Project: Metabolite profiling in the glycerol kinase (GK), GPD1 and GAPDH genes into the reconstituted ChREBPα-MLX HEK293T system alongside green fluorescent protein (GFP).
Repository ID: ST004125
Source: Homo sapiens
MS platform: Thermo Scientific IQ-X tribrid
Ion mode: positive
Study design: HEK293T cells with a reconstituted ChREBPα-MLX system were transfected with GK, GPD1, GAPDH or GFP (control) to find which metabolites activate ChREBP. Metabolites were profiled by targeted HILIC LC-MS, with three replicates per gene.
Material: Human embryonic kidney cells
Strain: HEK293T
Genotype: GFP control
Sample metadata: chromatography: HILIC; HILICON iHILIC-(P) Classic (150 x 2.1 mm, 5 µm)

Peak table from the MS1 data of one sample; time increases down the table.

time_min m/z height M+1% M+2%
1.87 236.128 9.5e4 - -
1.87 275.185 5.9e4 - -
1.89 164.074 6.5e5 - -
1.89 117.091 4.3e5 - -
1.89 268.176 3.5e5 - -
1.89 302.171 3.2e5 - -
1.89 259.170 3.0e5 - -
1.89 232.118 2.1e5 - -
1.89 171.065 2.1e5 - -
1.89 278.196 2.0e5 - -
1.89 345.191 1.7e5 - -
1.89 360.192 1.6e5 - -
1.89 213.123 1.5e5 - -
1.89 295.166 1.3e5 - -
1.89 172.133 1.3e5 - -
1.89 281.096 1.2e5 - -
1.89 303.217 9.8e4 - -
1.89 305.196 7.6e4 - -
1.91 223.154 4.2e5 - -
1.91 476.307 4.0e5 - -
1.91 163.112 3.4e5 - -
1.91 419.193 3.4e5 - -
1.91 188.128 3.0e5 - -
1.91 156.138 3.0e5 - -
1.91 131.070 1.7e5 - -
1.91 243.134 1.2e5 - -
1.91 203.128 1.0e5 - -
1.91 206.085 7.2e4 - -
1.91 240.123 6.8e4 - -
1.91 210.113 6.0e4 - -
1.94 203.139 5.7e5 - -
1.94 358.208 5.3e5 - -
1.94 202.086 5.1e5 - -
1.94 296.117 1.9e5 - -
1.94 233.096 1.6e5 - -
1.94 244.118 1.4e5 - -
1.94 328.187 1.4e5 - -
1.94 294.155 9.8e4 - -
1.94 274.111 9.1e4 - -
1.94 261.145 8.0e4 - -
1.94 359.229 7.4e4 - -
1.96 263.139 5.9e5 - -
1.96 452.278 4.5e5 - -
1.96 215.128 4.1e5 - -
1.96 426.358 3.4e5 - -
1.96 194.048 2.8e5 - -
1.96 198.113 2.4e5 - -
1.96 313.105 1.9e5 - -
1.96 174.058 1.8e5 - -
1.96 150.058 1.8e5 - -
1.96 368.230 1.6e5 - -
1.96 247.154 1.5e5 - -
1.96 371.229 1.5e5 - -
1.96 216.069 1.0e5 - -
1.96 104.053 9.2e4 - -
1.96 239.106 8.9e4 - -
1.96 364.197 7.0e4 - -
1.99 550.387 4.9e5 32 -
1.99 506.361 4.4e5 27 -
1.99 209.138 4.1e5 - -
1.99 184.133 3.2e5 - -
1.99 436.356 3.1e5 - -
1.99 235.118 2.3e5 - -
1.99 306.155 2.2e5 - -
1.99 186.113 2.0e5 - -
1.99 179.128 1.8e5 - -
1.99 189.123 1.6e5 - -
1.99 440.314 1.6e5 - -
1.99 202.144 1.5e5 - -
1.99 572.371 1.4e5 - -
1.99 332.182 1.3e5 - -
1.99 220.064 1.1e5 - -
1.99 152.107 1.0e5 - -
1.99 494.361 9.3e4 - -
1.99 313.176 3.8e4 - -
2.01 201.112 6.0e5 - -
2.01 400.343 5.2e5 26 -
2.01 210.076 3.8e5 - -
2.01 179.070 3.7e5 - -
2.01 166.086 3.2e5 - -
2.01 568.340 2.4e5 - -
2.01 376.154 2.3e5 - -
2.01 306.137 1.8e5 - -
2.01 288.127 1.7e5 - -
2.01 136.076 1.7e5 - -
2.01 570.355 1.7e5 - -
2.01 160.097 1.3e5 - -
2.01 189.112 1.3e5 - -
2.01 178.053 1.3e5 - -
2.01 153.074 1.1e5 - -
2.01 318.148 1.1e5 - -
2.01 187.054 9.7e4 - -
2.01 144.102 8.0e4 - -
2.01 403.219 7.4e4 - -
2.01 312.181 4.5e4 - -
2.04 560.312 6.2e5 29 -
2.04 546.355 3.3e5 31 -
2.04 261.131 2.1e5 - -
2.04 277.165 2.1e5 - -
2.04 466.330 2.0e5 - -
2.04 398.327 1.9e5 - -
2.04 100.076 1.7e5 - -
2.04 203.049 1.6e5 - -
2.04 306.191 1.3e5 - -
2.04 248.149 1.3e5 - -
2.04 358.197 7.5e4 - -
2.04 200.092 7.3e4 - -
2.04 478.330 5.5e4 - -
2.04 158.096 5.0e4 - -
2.04 327.121 4.2e4 - -
2.04 304.187 3.9e4 - -
2.06 510.356 4.5e5 28 -
2.06 330.203 4.5e5 18 -
2.06 408.324 2.3e5 - -
2.06 138.055 1.5e5 - -
2.06 275.106 1.1e5 - -
2.06 245.175 1.1e5 - -
2.06 205.144 8.9e4 - -
2.06 117.102 6.8e4 - -
2.06 192.160 6.6e4 - -
2.06 175.097 5.0e4 - -
2.09 282.279 5.2e5 19 -
2.09 508.340 4.1e5 24 -
2.09 165.113 1.6e5 - -
2.09 223.108 1.4e5 - -
2.09 128.107 5.0e4 - -
2.11 114.091 5.0e5 - -
2.11 174.113 4.1e5 - -
2.11 150.055 4.0e5 - -
2.11 124.076 3.5e5 - -
2.11 240.181 3.3e5 - -
2.11 532.280 2.7e5 - -
2.11 182.081 2.5e5 - -
2.11 516.306 1.9e5 - -
2.11 504.343 1.6e5 - -
2.11 131.016 1.5e5 - -
2.11 102.037 1.3e5 - -
2.11 204.123 1.3e5 - -
2.11 250.165 9.7e4 - -
2.11 250.129 8.9e4 - -
2.11 130.032 7.5e4 - -
2.11 345.214 6.4e4 - -
2.11 298.186 5.4e4 - -
2.14 233.150 4.3e5 - -
2.14 205.064 2.8e5 - -
2.14 252.090 2.7e5 - -
2.14 224.059 2.7e5 - -
2.14 298.274 2.6e5 - -
2.14 184.097 2.5e5 - -
2.14 229.118 2.1e5 - -
2.14 172.097 2.0e5 - -
2.14 206.048 1.6e5 - -
2.14 162.076 1.3e5 - -
2.14 235.075 1.2e5 - -
2.14 98.060 1.2e5 - -
2.14 279.144 5.6e4 - -
2.14 391.209 4.6e4 - -
2.14 147.113 3.7e4 - -
2.16 285.091 6.0e5 - -
2.16 162.058 4.0e5 - -
2.16 277.119 3.8e5 - -
2.16 176.092 3.1e5 - -
2.16 491.362 3.0e5 - -
2.16 217.064 2.2e5 - -
2.16 207.124 2.0e5 - -
2.16 247.111 1.6e5 - -
2.16 208.097 1.3e5 - -
2.16 490.289 1.2e5 - -
2.16 246.134 1.1e5 - -
2.16 216.123 1.1e5 - -
2.16 265.112 8.0e4 - -
2.16 110.060 7.5e4 - -
2.16 168.102 5.9e4 - -
2.16 158.118 5.1e4 - -
2.16 230.104 4.7e4 - -
2.16 200.128 4.0e4 - -
2.19 190.108 5.1e5 8 -
2.19 286.176 5.0e5 - -
2.19 247.129 3.4e5 - -
2.19 188.128 3.1e5 - -
2.19 106.050 2.4e5 - -
2.19 142.086 2.0e5 - -
2.19 235.118 2.0e5 - -
2.19 318.167 1.4e5 - -
2.19 233.139 1.2e5 - -
2.19 269.111 1.2e5 - -
2.19 344.164 1.1e5 - -
2.19 214.107 5.8e4 - -
2.21 189.124 6.0e5 - -
2.21 163.097 5.3e5 - -
2.21 191.092 4.3e5 - -
2.21 219.134 4.2e5 - -
2.21 316.187 3.4e5 - -
2.21 274.140 3.3e5 - -
2.21 100.022 3.3e5 - -
2.21 357.214 3.2e5 - -
2.21 296.136 3.1e5 - -
2.21 226.180 2.5e5 - -
2.21 234.134 2.3e5 - -
2.21 300.156 2.2e5 - -
2.21 366.214 2.0e5 - -
2.21 330.166 2.0e5 - -
2.21 397.209 1.8e5 - -
2.21 312.192 1.7e5 - -
2.21 427.219 1.5e5 - -
2.21 213.124 1.4e5 - -
2.21 344.182 1.4e5 - -
2.21 103.039 1.2e5 - -
2.21 294.145 1.0e5 - -
2.21 211.108 8.9e4 - -
2.21 87.044 8.7e4 - -
2.21 143.082 7.7e4 - -
2.21 70.065 7.6e4 - -
2.21 195.977 7.0e4 - -
2.21 268.155 6.3e4 - -
2.21 218.139 5.2e4 - -
2.21 122.027 4.0e4 - -
2.24 460.357 5.7e5 - -
2.24 203.103 4.1e5 - -
2.24 242.114 3.3e5 - -
2.24 288.217 2.6e5 - -
2.24 170.081 2.5e5 - -
2.24 289.122 2.0e5 - -
2.24 260.161 1.9e5 - -
2.24 154.086 1.6e5 - -
2.24 241.059 1.5e5 - -
2.24 156.102 1.5e5 - -
2.24 185.092 1.5e5 - -
2.24 343.198 1.5e5 - -
2.24 114.055 1.4e5 - -
2.24 360.275 1.2e5 - -
2.24 272.160 8.3e4 - -
2.24 286.140 8.0e4 - -
2.24 169.097 5.2e4 - -
2.26 247.167 4.5e5 10 -
2.26 226.083 1.3e5 - -
2.26 156.077 9.2e4 - -
2.26 436.230 9.1e4 - -
2.26 250.082 7.9e4 - -
2.26 193.064 7.8e4 - -
2.26 298.347 4.9e4 - -
2.29 125.071 3.6e5 - -
2.29 194.085 1.6e5 9 -
2.29 234.077 9.9e4 - -
2.32 99.055 2.6e5 - -
2.37 187.108 7.8e4 - -
2.40 102.128 4.5e5 - -
2.40 120.066 2.7e5 - -
2.40 250.988 8.4e4 - -
2.40 509.185 7.4e4 - -
2.42 132.077 8.3e4 - -
2.42 402.071 8.3e4 - -
2.42 298.117 7.8e4 - -
2.42 74.525 4.2e4 - -
2.42 176.128 3.6e4 - -
2.45 298.113 6.9e4 - -
2.47 146.034 3.5e4 - -
2.50 100.022 1.6e5 - -
2.50 123.049 1.2e5 - -
2.53 286.176 1.6e5 13 -
2.53 80.050 7.0e4 - -
2.55 96.044 4.8e4 - -
2.60 161.092 5.2e5 6 -
2.60 233.113 1.5e5 - -
2.60 150.058 7.4e4 - -
2.60 74.524 5.1e4 - -
2.60 168.059 4.2e4 - -
2.63 167.082 1.3e5 - -
2.63 169.061 7.0e4 - -
2.66 197.104 1.3e5 - -
2.66 186.076 7.4e4 - -
2.66 168.057 3.5e4 - -
2.66 168.072 3.5e4 - -
2.71 147.077 5.8e5 5 -
2.71 102.055 1.1e5 - -
2.73 90.055 5.6e5 - -
2.73 189.123 5.3e5 8 -
2.73 178.053 5.3e5 9 -
2.73 134.027 4.9e5 - -
2.73 226.129 3.1e5 - -
2.73 219.134 2.9e5 - -
2.73 125.071 2.8e5 - -
2.73 316.187 2.5e5 - -
2.73 81.045 2.4e5 - -
2.73 163.097 2.1e5 - -
2.73 250.129 2.0e5 - -
2.73 191.092 2.0e5 - -
2.73 204.087 1.9e5 - -
2.73 88.076 1.8e5 - -
2.73 166.098 1.4e5 - -
2.73 88.022 9.2e4 - -
2.73 235.119 9.0e4 - -
2.73 219.080 7.8e4 - -
2.73 272.111 7.4e4 - -
2.73 305.117 7.1e4 - -
2.73 330.166 6.9e4 - -
2.73 82.053 6.7e4 - -
2.73 172.043 6.6e4 - -
2.73 103.039 5.5e4 - -
2.73 130.050 5.4e4 - -
2.73 228.196 4.7e4 - -
2.73 193.002 4.7e4 - -
2.73 221.096 4.6e4 - -
2.73 570.458 4.3e4 - -
2.73 322.107 4.0e4 - -
2.73 246.079 3.7e4 - -
2.73 244.191 3.7e4 - -
2.73 87.055 3.6e4 - -
2.73 114.037 3.6e4 - -
2.76 174.076 5.4e5 - -
2.76 199.181 4.9e5 13 -
2.76 203.103 3.0e5 - -
2.76 312.192 2.5e5 - -
2.76 188.092 2.3e5 - -
2.76 202.180 2.3e5 - -
2.76 274.140 2.2e5 - -
2.76 570.223 2.2e5 - -
2.76 250.051 2.1e5 - -
2.76 132.066 2.0e5 - -
2.76 100.112 1.7e5 - -
2.76 241.059 1.7e5 - -
2.76 114.055 1.6e5 - -
2.76 226.180 1.6e5 - -
2.76 460.357 1.6e5 - -
2.76 208.170 1.6e5 16 -
2.76 185.092 1.5e5 - -
2.76 158.081 1.5e5 - -
2.76 214.091 1.2e5 - -
2.76 156.102 1.2e5 - -
2.76 231.084 1.1e5 - -
2.76 160.097 1.0e5 - -
2.76 300.156 1.0e5 - -
2.76 236.095 1.0e5 - -
2.76 296.122 8.9e4 - -
2.76 110.071 8.3e4 - -
2.76 306.264 8.2e4 - -
2.76 247.058 8.2e4 - -
2.76 427.219 6.7e4 - -
2.76 126.055 6.5e4 - -
2.76 217.082 6.4e4 - -
2.76 397.209 6.1e4 - -
2.76 438.379 6.0e4 - -
2.76 133.079 5.7e4 - -
2.76 288.085 5.5e4 - -
2.76 144.102 5.4e4 - -
2.76 289.140 4.7e4 - -
2.76 313.176 4.5e4 - -
2.76 140.071 4.3e4 - -
2.76 203.092 4.2e4 - -
2.76 143.118 3.7e4 - -
2.79 176.038 3.8e5 - -
2.79 242.114 2.7e5 - -
2.79 225.085 1.8e5 - -
2.79 247.111 1.4e5 - -
2.79 302.150 1.2e5 - -
2.79 182.048 1.1e5 - -
2.79 366.214 1.1e5 - -
2.79 243.117 9.5e4 - -
2.79 274.202 8.3e4 - -
2.79 280.056 5.7e4 - -
2.79 119.090 5.4e4 - -
2.79 212.103 4.7e4 - -
2.79 394.353 4.6e4 - -
2.79 256.118 3.4e4 - -
2.81 124.087 5.3e5 - -
2.81 102.128 4.3e5 7 -
2.81 83.060 3.9e5 7 -
2.81 247.167 3.4e5 10 -
2.81 74.096 2.9e5 - -
2.81 226.082 2.1e5 - -
2.81 357.214 2.0e5 - -
2.81 90.091 1.9e5 - -
2.81 88.112 1.8e5 - -
2.81 266.056 1.2e5 - -
2.81 141.066 1.2e5 - -
2.81 332.243 1.1e5 - -
2.81 269.161 1.0e5 - -
2.81 205.064 9.9e4 - -
2.81 286.140 9.7e4 - -
2.81 195.081 9.0e4 - -
2.81 187.126 8.8e4 - -
2.81 138.055 7.1e4 - -
2.81 282.120 5.3e4 - -
2.81 184.061 5.1e4 - -
2.81 499.167 5.0e4 - -
2.81 163.054 4.9e4 - -
2.81 209.165 4.9e4 - -
2.81 346.074 4.9e4 - -
2.81 373.209 4.5e4 - -
2.81 195.087 4.5e4 - -
2.81 175.108 4.4e4 - -
2.81 97.040 4.2e4 - -
2.81 290.269 4.1e4 - -
2.81 156.138 4.0e4 - -
2.81 304.151 4.0e4 - -
2.84 346.145 4.0e5 - -
2.84 196.078 2.8e5 - -
2.84 274.055 1.2e5 - -
2.84 169.498 7.7e4 - -
2.84 170.667 7.4e4 - -
